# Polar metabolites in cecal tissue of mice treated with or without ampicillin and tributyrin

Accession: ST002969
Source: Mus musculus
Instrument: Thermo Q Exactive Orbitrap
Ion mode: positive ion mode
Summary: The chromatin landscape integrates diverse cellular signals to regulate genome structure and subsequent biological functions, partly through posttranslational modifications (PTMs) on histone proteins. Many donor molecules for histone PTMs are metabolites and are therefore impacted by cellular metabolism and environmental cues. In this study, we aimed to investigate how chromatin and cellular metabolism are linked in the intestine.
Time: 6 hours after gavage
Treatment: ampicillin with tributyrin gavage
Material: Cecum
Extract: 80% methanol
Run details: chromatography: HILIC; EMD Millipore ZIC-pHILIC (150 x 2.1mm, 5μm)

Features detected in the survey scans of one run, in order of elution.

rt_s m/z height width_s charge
827 346.160 1.3e5 11 -
827 233.124 8.9e4 11 -
827 163.060 8.7e4 13 -
827 404.037 8.2e4 11 -
827 317.193 8.0e4 13 -
827 170.092 7.9e4 27 -
827 100.039 7.4e4 21 -
827 207.159 6.8e4 8 -
829 184.073 3.0e5 17 -
829 89.071 2.0e5 27 -
829 220.081 1.9e5 11 -
829 245.113 1.2e5 23 -
829 117.066 1.2e5 17 -
829 231.109 1.1e5 15 -
829 296.134 1.0e5 13 -
829 272.124 8.9e4 21 -
829 220.118 8.3e4 10 -
831 104.107 7.0e5 30 -
831 238.092 6.4e5 13 -
831 360.150 2.3e5 19 -
831 219.097 1.9e5 17 -
831 229.129 1.5e5 11 -
831 112.050 1.4e5 31 -
831 180.086 1.3e5 27 -
831 60.081 1.3e5 31 -
831 342.139 1.1e5 25 -
831 226.071 9.8e4 13 -
831 241.082 7.9e4 19 -
831 175.108 7.7e4 11 -
831 173.092 7.4e4 17 -
831 115.086 7.2e4 11 -
831 308.134 6.8e4 15 -
832 556.262 1.2e5 17 1
833 264.119 4.8e5 17 -
833 86.096 3.6e5 48 -
833 206.102 2.7e5 15 -
833 296.116 2.3e5 27 -
833 161.092 1.8e5 13 -
833 432.171 1.1e5 15 -
833 260.113 1.0e5 13 -
